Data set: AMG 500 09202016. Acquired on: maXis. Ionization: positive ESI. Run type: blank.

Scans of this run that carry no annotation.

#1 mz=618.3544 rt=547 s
[89.059, 2]
[101.096, 25]
[147.047, 2]
[177.118, 2]
[196.980, 2]
[233.159, 4]
[289.221, 100]
[290.224, 24]
[291.225, 6]
[615.333, 2]
[615.384, 3]
[615.470, 5]

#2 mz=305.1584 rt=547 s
[91.042, 5]
[91.053, 7]
[121.017, 7]
[190.159, 5]
[230.909, 18]
[232.909, 4]
[237.110, 6]
[240.896, 7]
[241.135, 11]
[280.940, 18]
[281.021, 7]
[290.929, 4]
[303.099, 6]
[303.142, 47]
[305.160, 100]

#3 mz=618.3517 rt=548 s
[101.096, 18]
[233.158, 2]
[245.194, 2]
[289.220, 100]
[290.223, 14]
[291.222, 5]

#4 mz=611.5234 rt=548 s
[83.086, 1]
[89.061, 3]
[107.084, 2]
[133.088, 3]
[134.091, 1]
[162.135, 1]
[291.233, 2]
[293.900, 1]
[311.257, 2]
[311.296, 2]
[429.323, 2]
[430.325, 2]
[470.211, 2]
[567.331, 2]
[593.368, 1]
[595.216, 2]
[608.388, 1]
[608.593, 3]
[609.284, 1]
[609.368, 4]
[609.517, 1]
[611.523, 100]

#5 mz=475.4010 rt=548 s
[89.059, 12]
[118.997, 15]
[121.013, 12]
[137.007, 25]
[153.003, 28]
[155.022, 44]
[171.016, 100]
[191.177, 12]
[205.114, 8]
[223.076, 9]
[223.116, 21]
[224.111, 13]
[235.219, 14]
[239.114, 11]
[265.162, 10]
[265.255, 11]
[296.244, 8]
[391.307, 31]
[416.108, 10]
[472.418, 15]
[473.350, 16]
[475.399, 91]

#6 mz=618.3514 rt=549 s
[83.085, 2]
[101.095, 15]
[217.132, 2]
[233.158, 2]
[289.220, 100]
[290.224, 16]
[291.223, 5]

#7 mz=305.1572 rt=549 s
[91.054, 18]
[189.883, 5]
[240.903, 6]
[250.140, 13]
[252.898, 7]
[280.940, 32]
[282.193, 11]
[282.935, 11]
[283.056, 6]
[303.144, 56]
[305.157, 100]

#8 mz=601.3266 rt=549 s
[83.084, 10]
[95.015, 5]
[98.984, 5]
[101.095, 51]
[117.072, 6]
[141.167, 4]
[147.046, 5]
[177.846, 4]
[207.151, 4]
[217.126, 5]
[233.147, 4]
[284.026, 4]
[289.219, 100]
[290.225, 18]
[295.317, 5]
[372.228, 5]
[545.338, 5]
[556.352, 4]
[598.387, 4]
[599.339, 5]
[599.397, 11]
[599.520, 6]

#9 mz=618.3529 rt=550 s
[101.096, 25]
[189.133, 2]
[233.160, 3]
[289.221, 100]
[290.222, 20]
[291.221, 4]
[615.436, 2]

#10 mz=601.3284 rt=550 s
[85.102, 5]
[98.983, 12]
[101.097, 49]
[116.994, 7]
[117.056, 5]
[157.111, 7]
[189.130, 10]
[193.967, 5]
[197.173, 5]
[217.128, 7]
[233.156, 9]
[248.162, 5]
[255.234, 5]
[280.111, 6]
[283.038, 7]
[289.218, 100]
[290.219, 30]
[517.296, 5]
[563.310, 6]
[599.306, 5]
[599.372, 12]
[599.417, 12]

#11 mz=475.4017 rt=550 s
[121.012, 9]
[137.010, 17]
[139.025, 9]
[149.135, 6]
[153.006, 11]
[154.002, 8]
[155.019, 22]
[171.018, 49]
[189.004, 6]
[233.058, 7]
[239.110, 15]
[293.101, 7]
[309.099, 8]
[371.202, 7]
[391.297, 8]
[392.303, 14]
[457.872, 6]
[473.202, 7]
[473.307, 8]
[473.340, 10]
[473.406, 7]
[475.404, 100]

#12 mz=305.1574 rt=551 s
[91.055, 5]
[113.099, 6]
[149.134, 6]
[155.030, 4]
[167.108, 3]
[203.894, 5]
[204.895, 4]
[230.911, 22]
[232.914, 4]
[240.903, 5]
[248.249, 3]
[250.123, 7]
[268.143, 5]
[280.935, 14]
[282.933, 13]
[299.817, 2]
[303.141, 29]
[303.308, 5]
[305.157, 100]

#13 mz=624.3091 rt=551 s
[87.094, 4]
[101.095, 12]
[111.046, 7]
[165.061, 4]
[168.076, 4]
[172.061, 3]
[288.267, 3]
[289.219, 25]
[290.224, 6]
[291.207, 4]
[292.224, 6]
[311.137, 4]
[321.327, 6]
[344.332, 4]
[355.076, 7]
[373.133, 3]
[469.211, 20]
[563.323, 4]
[621.365, 8]
[621.416, 18]
[622.418, 7]
[624.310, 100]

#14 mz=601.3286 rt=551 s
[81.065, 5]
[83.084, 5]
[98.985, 9]
[101.096, 44]
[131.086, 5]
[133.090, 5]
[161.101, 6]
[179.002, 8]
[191.119, 5]
[219.176, 5]
[228.999, 5]
[242.248, 5]
[289.221, 100]
[290.220, 34]
[291.214, 6]
[311.293, 12]
[435.381, 6]
[561.405, 6]
[598.276, 6]
[598.356, 6]
[598.455, 5]
[601.331, 5]

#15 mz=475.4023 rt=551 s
[107.061, 6]
[121.013, 13]
[137.006, 16]
[139.022, 8]
[139.077, 7]
[153.003, 39]
[155.020, 24]
[157.021, 7]
[166.093, 8]
[171.016, 39]
[221.105, 7]
[239.108, 13]
[391.302, 15]
[393.318, 10]
[420.370, 8]
[472.380, 7]
[472.447, 8]
[472.482, 9]
[473.307, 20]
[473.343, 11]
[473.482, 10]
[475.401, 100]

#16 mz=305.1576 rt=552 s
[171.017, 11]
[230.904, 42]
[239.904, 12]
[280.940, 18]
[282.930, 12]
[303.141, 48]
[305.159, 100]

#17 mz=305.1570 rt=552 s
[91.055, 7]
[121.968, 13]
[139.047, 8]
[148.976, 8]
[185.093, 4]
[188.883, 7]
[230.911, 12]
[233.068, 5]
[259.011, 6]
[282.935, 22]
[283.178, 8]
[284.078, 5]
[290.932, 8]
[303.145, 50]
[303.312, 7]
[305.152, 100]

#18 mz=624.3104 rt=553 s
[101.103, 3]
[149.052, 5]
[191.134, 3]
[240.144, 4]
[285.013, 3]
[289.219, 9]
[290.230, 5]
[291.224, 8]
[292.220, 10]
[383.325, 4]
[453.226, 3]
[469.204, 12]
[471.197, 3]
[514.281, 3]
[579.029, 3]
[612.559, 3]
[621.339, 3]
[621.414, 10]
[621.518, 5]
[622.121, 3]
[622.506, 5]
[624.308, 100]

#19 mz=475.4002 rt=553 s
[89.061, 10]
[137.009, 31]
[149.131, 9]
[153.003, 33]
[155.018, 37]
[171.012, 49]
[172.016, 9]
[223.117, 20]
[239.119, 28]
[275.266, 9]
[322.958, 13]
[344.309, 9]
[389.944, 9]
[391.308, 39]
[392.281, 12]
[439.316, 9]
[472.374, 9]
[472.480, 14]
[473.286, 22]
[473.338, 16]
[473.490, 22]
[475.399, 100]

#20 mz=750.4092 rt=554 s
[131.086, 4]
[175.112, 6]
[219.093, 7]
[319.053, 3]
[331.145, 7]
[332.149, 4]
[471.147, 7]
[487.182, 4]
[637.285, 3]
[653.316, 4]
[693.346, 12]
[694.342, 3]
[709.379, 100]
[710.008, 3]
[710.382, 43]
[711.381, 55]
[712.387, 13]
[747.473, 3]
[747.527, 4]
[747.567, 3]
[748.516, 4]
[750.408, 6]

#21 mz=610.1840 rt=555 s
[114.066, 11]
[167.053, 20]
[223.030, 12]
[239.094, 39]
[240.090, 15]
[285.012, 28]
[286.011, 13]
[299.060, 35]
[300.063, 14]
[301.067, 11]
[303.023, 27]
[344.976, 11]
[355.071, 100]
[356.070, 53]
[425.178, 12]
[429.257, 12]
[441.159, 15]
[577.131, 11]
[578.117, 11]
[607.388, 15]
[608.383, 18]
[610.189, 17]

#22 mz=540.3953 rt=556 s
[79.020, 5]
[83.086, 5]
[95.016, 14]
[101.095, 26]
[129.074, 8]
[133.084, 5]
[176.110, 6]
[216.997, 5]
[233.157, 5]
[239.150, 5]
[255.281, 5]
[281.295, 9]
[282.285, 21]
[289.221, 100]
[290.226, 36]
[299.311, 13]
[375.248, 6]
[393.286, 7]
[537.334, 7]
[537.452, 5]
[537.537, 8]
[538.494, 6]

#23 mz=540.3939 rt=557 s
[101.096, 13]
[102.100, 5]
[137.098, 5]
[140.157, 5]
[211.075, 8]
[233.159, 12]
[245.198, 5]
[256.262, 4]
[282.283, 35]
[283.175, 5]
[283.280, 10]
[284.300, 7]
[289.221, 100]
[290.226, 17]
[299.309, 5]
[381.266, 5]
[389.283, 6]
[402.318, 5]
[435.212, 4]
[537.342, 7]
[538.345, 7]
[538.792, 4]

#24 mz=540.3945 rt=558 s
[79.021, 4]
[83.085, 6]
[101.058, 5]
[101.097, 25]
[123.969, 4]
[191.117, 6]
[197.196, 4]
[209.051, 8]
[282.283, 15]
[283.284, 7]
[284.303, 6]
[289.220, 100]
[290.221, 21]
[293.139, 5]
[298.277, 8]
[299.309, 9]
[301.292, 5]
[363.285, 6]
[537.345, 4]
[537.451, 9]
[537.541, 14]
[538.539, 10]

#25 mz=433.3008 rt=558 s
[180.979, 13]
[194.999, 16]
[196.976, 15]
[197.011, 24]
[198.992, 31]
[199.990, 10]
[210.993, 12]
[213.008, 44]
[214.990, 13]
[217.004, 15]
[229.004, 28]
[232.998, 28]
[247.013, 31]
[248.023, 11]
[267.091, 11]
[268.099, 9]
[281.107, 18]
[351.183, 12]
[430.442, 15]
[431.357, 9]
[431.445, 8]
[433.299, 100]

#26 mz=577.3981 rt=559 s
[224.992, 21]
[238.968, 21]
[240.986, 100]
[241.987, 25]
[242.999, 31]
[254.964, 41]
[255.000, 78]
[256.002, 28]
[256.981, 48]
[257.019, 33]
[258.997, 44]
[270.992, 19]
[273.009, 20]
[274.990, 18]
[409.178, 30]
[411.181, 25]
[423.187, 30]
[425.204, 37]
[493.262, 37]
[495.282, 60]
[496.284, 35]
[509.298, 54]

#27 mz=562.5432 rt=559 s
[89.059, 11]
[107.067, 6]
[121.098, 3]
[125.098, 3]
[133.069, 4]
[133.087, 6]
[151.097, 5]
[177.109, 4]
[195.123, 100]
[196.131, 4]
[276.250, 3]
[295.146, 3]
[371.218, 2]
[542.543, 3]
[548.485, 3]
[559.362, 3]
[559.452, 3]
[559.541, 3]
[560.382, 4]
[560.447, 3]
[560.524, 4]
[562.542, 16]

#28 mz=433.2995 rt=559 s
[179.004, 9]
[180.978, 5]
[194.996, 11]
[196.977, 9]
[197.011, 22]
[198.994, 9]
[210.994, 9]
[213.006, 36]
[214.011, 6]
[214.986, 18]
[229.002, 23]
[233.001, 15]
[247.013, 8]
[267.088, 12]
[281.105, 20]
[282.103, 6]
[297.101, 6]
[301.092, 6]
[430.439, 10]
[431.267, 5]
[431.444, 11]
[433.299, 100]

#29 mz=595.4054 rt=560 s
[164.984, 6]
[179.003, 7]
[182.997, 7]
[194.997, 17]
[197.013, 26]
[198.991, 13]
[210.992, 9]
[213.007, 30]
[214.985, 17]
[229.002, 28]
[232.998, 9]
[247.012, 21]
[255.004, 7]
[256.976, 6]
[281.104, 7]
[425.183, 31]
[426.181, 6]
[427.180, 6]
[433.298, 100]
[434.301, 28]
[435.299, 8]
[593.371, 10]

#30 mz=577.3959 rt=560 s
[180.981, 15]
[214.987, 25]
[224.991, 35]
[229.004, 18]
[238.967, 28]
[240.984, 100]
[242.993, 14]
[252.981, 14]
[254.962, 25]
[255.002, 81]
[256.979, 41]
[257.015, 16]
[259.993, 14]
[289.007, 14]
[325.078, 16]
[409.174, 22]
[411.188, 20]
[425.201, 16]
[493.269, 25]
[495.278, 36]
[509.297, 28]
[511.272, 14]
